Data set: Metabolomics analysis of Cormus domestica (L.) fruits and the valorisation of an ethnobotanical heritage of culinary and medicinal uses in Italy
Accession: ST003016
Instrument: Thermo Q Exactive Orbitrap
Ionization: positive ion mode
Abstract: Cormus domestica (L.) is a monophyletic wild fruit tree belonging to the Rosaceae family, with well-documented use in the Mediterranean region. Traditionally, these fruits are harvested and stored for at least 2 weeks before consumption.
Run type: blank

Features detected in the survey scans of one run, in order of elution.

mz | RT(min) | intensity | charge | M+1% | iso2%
130.1225 | 6.31 | 3.4e5 | - | - | -
115.0753 | 6.31 | 9.2e5 | - | - | -
279.0902 | 6.32 | 3.7e5 | - | - | -
213.1121 | 6.33 | 2.4e6 | 1 | 12 | -
230.1386 | 6.33 | 1.5e6 | 1 | 11 | -
227.1262 | 6.33 | 8.2e5 | - | - | -
233.0937 | 6.33 | 4.7e5 | - | - | -
258.1699 | 6.33 | 3.4e5 | - | - | -
149.0960 | 6.33 | 2.5e5 | - | - | -
240.1956 | 6.34 | 5.0e5 | - | - | -
127.1116 | 6.36 | 6.6e5 | - | - | -
211.1331 | 6.38 | 5.8e5 | - | - | -
192.1746 | 6.39 | 6.3e5 | - | - | -
233.1146 | 6.39 | 5.4e5 | - | - | -
200.0738 | 6.39 | 4.0e5 | - | - | -
149.0231 | 6.39 | 3.6e5 | - | - | -
128.9795 | 6.40 | 1.2e6 | - | - | -
222.0557 | 6.40 | 4.9e5 | - | - | -
329.1933 | 6.40 | 2.5e5 | - | - | -
209.0782 | 6.41 | 2.2e6 | 1 | 10 | -
186.1487 | 6.42 | 5.4e5 | - | - | -
216.1593 | 6.43 | 2.5e5 | - | - | -
262.2164 | 6.44 | 2.7e5 | - | - | -
278.2114 | 6.44 | 6.4e5 | - | - | -
301.1621 | 6.44 | 3.0e5 | - | - | -
293.1358 | 6.46 | 9.7e5 | - | - | -
171.1017 | 6.47 | 3.0e5 | - | - | -
203.1276 | 6.47 | 8.6e5 | - | - | -
189.1120 | 6.48 | 6.8e5 | - | - | -
236.1255 | 6.48 | 2.8e5 | - | - | -
213.1482 | 6.48 | 2.5e5 | - | - | -
165.0880 | 6.50 | 3.0e5 | - | - | -
297.1961 | 6.55 | 6.0e5 | - | - | -
218.1749 | 6.55 | 3.9e5 | - | - | -
200.2007 | 6.56 | 6.8e5 | - | - | -
213.1092 | 6.56 | 5.4e5 | - | - | -
241.2034 | 6.56 | 4.5e5 | 2 | 35 | -
243.1564 | 6.56 | 4.7e5 | - | - | -
257.1856 | 6.56 | 2.8e5 | - | - | -
127.0752 | 6.57 | 3.8e5 | - | - | -
287.1616 | 6.57 | 4.0e5 | - | - | -
247.1690 | 6.57 | 2.8e5 | - | - | -
178.1589 | 6.58 | 4.1e5 | - | - | -
187.1263 | 6.59 | 4.3e5 | - | - | -
144.1382 | 6.59 | 8.9e5 | - | - | -
227.1251 | 6.59 | 5.4e5 | - | - | -
249.1459 | 6.59 | 5.1e5 | - | - | -
201.1483 | 6.61 | 4.6e5 | - | - | -
213.1481 | 6.62 | 2.6e5 | - | - | -
137.9799 | 6.63 | 5.4e5 | - | - | -
327.1777 | 6.64 | 1.2e6 | 1 | 18 | -
246.1699 | 6.64 | 2.8e5 | - | - | -
299.1464 | 6.64 | 6.7e5 | - | - | -
255.1492 | 6.64 | 2.6e5 | - | - | -
353.1452 | 6.65 | 1.9e6 | 1 | 29 | -
251.1252 | 6.65 | 1.2e6 | 1 | 13 | -
279.1202 | 6.65 | 6.1e5 | - | - | -
195.0655 | 6.65 | 3.6e5 | - | - | -
274.2012 | 6.65 | 3.1e5 | - | - | -
322.1859 | 6.65 | 3.7e5 | - | - | -
157.0497 | 6.65 | 2.6e5 | - | - | -
277.1283 | 6.66 | 7.6e5 | - | - | -
203.0913 | 6.66 | 2.5e5 | - | - | -
469.2767 | 6.67 | 9.1e5 | 1 | 24 | -
109.0647 | 6.67 | 6.2e5 | - | - | -
269.1358 | 6.67 | 5.3e5 | - | - | -
175.1327 | 6.67 | 3.7e5 | - | - | -
165.0912 | 6.67 | 2.6e5 | - | - | -
197.1145 | 6.68 | 1.8e6 | 1 | 9 | -
216.1957 | 6.68 | 4.8e5 | - | - | -
189.1120 | 6.68 | 2.9e5 | - | - | -
173.0935 | 6.68 | 2.6e5 | - | - | -
207.1352 | 6.69 | 1.6e6 | 1 | 13 | -
185.1535 | 6.69 | 7.4e5 | - | - | -
167.1429 | 6.69 | 7.0e5 | - | - | -
198.1487 | 6.69 | 2.5e5 | - | - | -
309.2270 | 6.72 | 6.6e5 | - | - | -
183.0988 | 6.73 | 3.0e5 | - | - | -
331.2089 | 6.74 | 1.9e6 | 1 | 18 | -
293.1358 | 6.75 | 7.1e5 | - | - | -
279.1566 | 6.76 | 1.2e6 | 1 | 16 | -
241.1407 | 6.78 | 6.2e5 | - | - | -
293.1722 | 6.78 | 5.2e5 | - | - | -
185.1535 | 6.79 | 1.0e6 | - | - | -
167.1429 | 6.79 | 9.4e5 | - | - | -
230.2113 | 6.79 | 2.8e5 | - | - | -
236.1675 | 6.79 | 1.1e6 | - | - | -
211.1300 | 6.79 | 4.5e5 | - | - | -
277.1410 | 6.81 | 1.3e6 | 1 | 15 | -
383.1101 | 6.81 | 8.8e5 | 1 | 16 | -
362.1808 | 6.81 | 7.4e5 | - | - | -
390.2120 | 6.81 | 2.8e5 | - | - | -
300.2168 | 6.81 | 2.7e5 | - | - | -
345.1543 | 6.82 | 8.0e5 | - | - | -
137.0960 | 6.82 | 5.6e5 | - | - | -
173.1171 | 6.82 | 4.9e5 | - | - | -
269.0995 | 6.82 | 4.5e5 | - | - | -
289.1773 | 6.83 | 5.3e5 | - | - | -
295.1516 | 6.83 | 8.8e5 | - | - | -
206.1150 | 6.83 | 7.3e5 | - | - | -
